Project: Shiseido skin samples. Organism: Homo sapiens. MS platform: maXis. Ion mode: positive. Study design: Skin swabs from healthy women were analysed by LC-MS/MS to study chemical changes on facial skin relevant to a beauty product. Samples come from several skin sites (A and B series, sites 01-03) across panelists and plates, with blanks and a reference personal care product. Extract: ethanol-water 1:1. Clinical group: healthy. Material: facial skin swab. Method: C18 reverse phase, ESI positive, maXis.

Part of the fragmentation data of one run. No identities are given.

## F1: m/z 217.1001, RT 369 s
#M/Z	rel. int.
177.2791	265
193.6145	999

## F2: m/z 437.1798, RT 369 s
#M/Z	rel. int.
137.0941	234
216.1225	249
227.1931	175
228.2023	336
243.1679	244
248.0435	175
261.1718	480
271.2351	173
276.9998	224
280.1746	202
306.2097	300
322.8768	197
332.2290	322
332.8583	185
357.2344	163
359.2437	175
365.1319	161
370.8798	317
375.2429	999
398.8379	178
399.3197	173
401.1742	185
406.8500	209
419.1767	424
419.3254	163
421.1808	197
427.5061	192
435.1458	190

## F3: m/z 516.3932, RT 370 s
#M/Z	rel. int.
87.0396	701
103.0711	624
132.8823	500
137.1289	555
159.0735	507
165.1596	757
173.1184	520
223.1379	618
228.2001	694
234.0771	534
286.8446	493
292.8961	451
296.8661	458
328.6913	423
337.9846	541
339.9826	757
343.8827	618
367.9526	631
406.3068	416
456.3822	999
475.8589	722
476.8061	673
498.4637	513
507.5033	569
512.8566	493
513.2415	555
513.3602	784
514.3965	493

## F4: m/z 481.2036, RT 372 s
#M/Z	rel. int.
177.1097	402
180.0478	561
196.0842	326
261.1659	430
277.0992	303
288.1862	312
312.8504	425
316.8931	357
331.2130	660
331.9024	511
332.8486	357
342.3122	371
349.2238	999
370.7948	244
375.2383	475
375.4628	285
376.2420	701
401.2499	696
402.2579	330
412.9973	244
419.2641	864
437.1929	461
461.1267	411
464.2523	258
472.1695	362
472.5420	393
474.9934	407
479.3188	502

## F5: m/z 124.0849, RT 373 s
#M/Z	rel. int.
123.0567	244
124.0874	999

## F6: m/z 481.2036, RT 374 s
#M/Z	rel. int.
89.0599	68
133.0887	88
157.0426	121
192.9443	94
216.1113	63
219.0549	60
225.1486	180
227.2044	68
253.0934	78
259.1534	144
261.1722	85
267.1629	95
279.1818	77
281.9024	96
288.1994	64
313.2008	87
322.8022	65
331.2123	180
343.2371	62
355.2232	104
357.2022	61
375.2402	62
401.2538	166
419.2633	323
420.2737	122
472.8488	63
479.3375	85
481.2097	999

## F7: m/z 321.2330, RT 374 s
#M/Z	rel. int.
185.0796	999
195.1322	677
272.0881	537
287.1981	297
297.0932	693
302.9313	405
303.2349	264
315.1141	107
319.2252	776

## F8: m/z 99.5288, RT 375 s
#M/Z	rel. int.
79.0177	343
88.0215	999
97.0273	313

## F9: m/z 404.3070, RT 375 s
#M/Z	rel. int.
95.0902	553
96.0893	345
109.0979	572
121.1041	325
123.1190	584
145.0827	294
158.1145	642
173.1317	317
192.1468	310
254.1744	889
266.1761	431
268.1864	999
270.2445	317
280.1904	713
293.1459	415
308.2239	459
310.2217	439
317.8411	286
322.2357	388
336.2013	337
348.2542	572
358.0232	325
358.3036	333
366.0987	337
376.8925	388
384.8713	454
389.1781	321
395.3054	345

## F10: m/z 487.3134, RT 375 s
#M/Z	rel. int.
89.0622	120
97.0997	94
103.0723	110
109.1035	173
133.0805	106
184.1136	99
188.0667	119
237.2214	103
253.2069	157
271.9237	107
272.9120	89
283.1653	126
287.1478	150
297.2144	97
302.1349	107
309.2694	120
357.1138	123
365.1389	111
388.2080	192
407.3340	999
408.3430	126
443.6599	89
443.8401	84
445.2330	88
453.8455	83
484.5221	86
485.2752	147
485.5296	175

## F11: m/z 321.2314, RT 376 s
#M/Z	rel. int.
178.8758	409
240.8176	295
243.2935	147
254.0278	398
257.1364	442
258.1376	480
260.8428	267
264.2428	469
275.1503	442
303.2381	355
304.6909	104
319.1395	502
319.1833	218
319.2252	999

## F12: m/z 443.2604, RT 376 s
#M/Z	rel. int.
95.0850	154
123.1071	260
130.0866	260
135.0876	216
180.1501	211
198.9833	174
220.9710	491
233.0644	151
265.2483	161
277.1404	233
279.1057	208
321.1265	293
332.8588	206
333.0957	553
341.2062	233
342.0467	176
343.2932	231
349.1779	171
363.3136	999
364.3026	263
388.2252	231
403.6996	198
407.2625	181
409.1544	154
417.9398	188
420.1731	169
441.2492	364
441.7497	198

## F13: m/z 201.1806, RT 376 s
#M/Z	rel. int.
81.0701	76
84.9610	53
89.0619	119
95.0842	55
97.9892	42
103.0751	59
103.9072	17
107.0692	49
109.1015	41
111.0820	24
157.0991	24
163.1452	50
171.9894	48
177.9811	47
183.2014	34
184.1805	48
187.0725	46
193.9445	74
198.1132	48
198.2265	30
201.1832	999

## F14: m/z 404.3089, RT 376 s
#M/Z	rel. int.
159.1132	251
168.0461	201
173.9334	244
174.0649	194
190.9525	220
208.1636	215
222.1812	162
223.0681	189
263.9200	179
266.1823	298
278.2581	181
292.1945	155
294.2051	249
296.2213	172
296.8244	157
308.2228	227
332.8393	208
334.2294	223
336.2526	230
337.2634	186
349.1943	358
369.1634	179
371.2271	172
374.6635	256
386.3144	177
387.1707	167
397.7437	208
404.3132	999

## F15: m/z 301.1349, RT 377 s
#M/Z	rel. int.
117.0911	116
153.1259	82
190.9101	82
193.1910	87
215.0201	101
224.8981	91
257.1380	137
268.7036	44
282.2780	121
293.1696	57
301.1381	999

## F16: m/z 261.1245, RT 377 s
#M/Z	rel. int.
125.0893	587
125.1314	631
184.0934	324
194.9985	596
210.1280	666
221.1077	727
239.9314	307
242.1340	280
257.1553	999

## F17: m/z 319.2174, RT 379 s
#M/Z	rel. int.
112.1137	88
185.0156	97
188.9735	65
194.9084	59
223.1645	71
251.2318	42
266.8699	105
277.2334	107
280.2293	52
301.1383	90
301.2155	999
302.2195	199
317.2114	68

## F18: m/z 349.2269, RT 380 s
#M/Z	rel. int.
99.0616	925
118.0131	209
196.8867	470
221.1902	589
257.8752	500
261.9079	716
289.0643	999
289.2157	708
291.0582	567
322.9339	612
329.1870	380
332.3020	686
344.8282	522
347.1582	567
347.2001	574

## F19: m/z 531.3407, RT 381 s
#M/Z	rel. int.
89.0657	413
133.0827	565
136.1018	371
177.1114	514
177.2001	333
189.0464	325
217.9884	417
227.1040	333
232.1309	485
253.2187	687
269.2758	350
279.2342	350
281.2378	485
330.9723	320
359.0166	413
408.3777	481
428.8358	337
446.2613	379
451.3521	527
469.3801	392
471.2975	388
474.0400	384
498.4877	999
506.8543	316
507.4976	502
514.9514	468
529.3333	957
529.6613	363

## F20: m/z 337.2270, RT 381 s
#M/Z	rel. int.
90.9744	661
179.1438	763
205.1122	417
237.1208	456
245.0834	377
251.2141	433
255.1090	700
261.2103	574
262.0472	503
267.1633	165
290.9024	165
293.8572	999
302.1519	511
308.9119	393
310.8620	606
316.1456	550
326.8919	637
329.2081	991
335.1678	448

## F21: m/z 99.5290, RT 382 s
#M/Z	rel. int.
76.9088	48
87.5096	217
88.0225	999
90.5979	198
97.0271	193
99.5293	660

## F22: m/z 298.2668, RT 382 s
#M/Z	rel. int.
91.0537	533
110.1047	568
138.0853	392
141.1282	494
163.1476	312
165.1304	556
181.1590	369
184.1410	267
195.1361	403
223.2089	414
225.2334	375
252.2449	352
266.1762	545
268.0357	375
277.0919	204
279.2279	999
280.1973	465
280.9014	471
281.2565	460
283.1742	340

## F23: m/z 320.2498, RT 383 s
#M/Z	rel. int.
139.1404	713
183.9722	945
193.1925	624
196.9129	999
212.9173	633
213.0764	526
232.9258	999
235.0791	232
281.8912	544
285.2446	348
310.8885	687

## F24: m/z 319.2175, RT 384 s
#M/Z	rel. int.
80.0446	188
161.1036	861
189.1581	841
205.1573	584
211.2020	663
223.9239	880
232.9310	999
245.0596	841
257.0612	831
266.2525	613
283.0828	188
290.8896	821
291.8961	900
295.0370	791
301.2082	752
317.3110	356

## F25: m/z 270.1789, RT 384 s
#M/Z	rel. int.
115.0755	78
180.9221	27
192.1267	25
207.2070	99
207.2264	78
211.1627	52
214.1575	558
221.0380	95
242.9248	104
246.1109	100
248.0017	143
257.0564	90
260.2584	40
270.1814	999

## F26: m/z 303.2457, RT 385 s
#M/Z	rel. int.
83.0842	94
91.0568	59
95.0829	155
123.1140	142
183.0722	69
193.1950	72
193.2130	53
204.9425	66
211.2011	692
212.2146	80
229.2097	58
230.2209	103
247.1259	85
247.2292	51
269.9091	89
282.0452	68
285.2418	999
285.2768	90
286.2436	177
290.8949	68
298.1713	39
303.2455	40

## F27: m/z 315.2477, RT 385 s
#M/Z	rel. int.
95.0826	105
101.0992	133
103.0361	91
107.0819	162
121.1027	287
123.1201	73
125.1288	169
135.1239	190
150.0104	103
205.1928	685
206.2031	119
207.2087	148
216.1222	97
223.2015	999
223.2549	64
224.2134	101
241.2128	414
253.0146	100
269.2628	155
297.2418	726
298.2355	297
305.2096	50
315.2513	726

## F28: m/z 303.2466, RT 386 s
#M/Z	rel. int.
81.0679	60
95.0855	60
97.1019	160
109.1000	31
111.1191	40
112.9952	40
124.1155	61
137.1292	37
161.0650	62
193.2006	33
211.2050	816
211.2525	53
212.2111	59
213.2104	32
229.2158	139
230.2232	34
285.2401	999
286.2471	160
287.2458	53
301.1439	51

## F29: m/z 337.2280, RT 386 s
#M/Z	rel. int.
151.1457	653
202.1197	564
207.0499	969
265.0662	999
309.0105	188
312.0270	178
320.9065	544
326.9389	603

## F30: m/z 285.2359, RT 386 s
#M/Z	rel. int.
93.0653	619
125.0933	789
130.0614	869
157.1211	759
229.2144	659
248.2475	999
250.2233	389
254.0952	519
265.2519	489
266.2622	669
267.2583	949
